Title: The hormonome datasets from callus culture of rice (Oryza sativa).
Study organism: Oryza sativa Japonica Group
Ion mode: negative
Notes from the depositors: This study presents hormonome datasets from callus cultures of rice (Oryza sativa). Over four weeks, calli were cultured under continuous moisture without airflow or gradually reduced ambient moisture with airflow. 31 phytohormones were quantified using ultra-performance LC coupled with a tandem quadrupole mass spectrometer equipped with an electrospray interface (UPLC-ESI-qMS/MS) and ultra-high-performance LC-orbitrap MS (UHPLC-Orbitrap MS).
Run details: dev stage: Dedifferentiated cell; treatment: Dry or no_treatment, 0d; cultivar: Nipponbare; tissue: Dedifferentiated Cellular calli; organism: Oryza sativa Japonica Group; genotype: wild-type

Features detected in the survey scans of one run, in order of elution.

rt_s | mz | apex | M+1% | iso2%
1085 | 331.167 | 3.3e3 | - | -
1085 | 331.095 | 2.3e3 | - | -
1087 | 331.192 | 2.2e3 | - | -
1088 | 333.219 | 3.0e3 | - | -
1089 | 333.022 | 2.1e3 | - | -
1089 | 333.111 | 1.6e3 | - | -
1090 | 333.101 | 3.8e3 | - | -
1092 | 333.255 | 2.2e4 | - | -
1092 | 331.249 | 9.0e5 | - | -
1093 | 333.207 | 2.5e4 | - | -
1095 | 333.192 | 1.2e5 | - | -
1096 | 331.192 | 1.5e3 | - | -
1097 | 333.156 | 6.4e3 | - | -
1099 | 331.120 | 4.8e3 | - | -
1101 | 333.183 | 1.3e3 | - | -
1101 | 333.219 | 2.3e3 | - | -
1102 | 333.076 | 1.5e3 | - | -
1103 | 331.240 | 5.2e4 | - | -
1103 | 331.203 | 1.5e4 | - | -
1103 | 331.156 | 1.4e4 | - | -
1105 | 331.167 | 1.9e3 | - | -
1106 | 333.147 | 3.6e3 | - | -
1106 | 331.131 | 1.9e3 | - | -
1106 | 331.104 | 1.7e3 | - | -
1107 | 333.229 | 5.5e3 | - | -
1108 | 333.208 | 2.2e3 | - | -
1108 | 333.183 | 2.1e3 | - | -
1108 | 331.105 | 1.6e3 | - | -
1109 | 331.192 | 2.4e3 | - | -
1109 | 333.051 | 1.2e3 | - | -
1111 | 322.203 | 1.6e5 | - | -
1113 | 322.130 | 8.6e3 | - | -
1114 | 322.151 | 1.9e3 | - | -
1115 | 328.222 | 9.3e5 | - | -
1118 | 328.186 | 1.9e4 | - | -
1119 | 328.121 | 3.7e3 | - | -
1120 | 322.094 | 1.5e3 | - | -
1122 | 328.089 | 1.3e3 | - | -
1122 | 322.186 | 1.3e3 | - | -
1124 | 328.157 | 2.0e3 | - | -
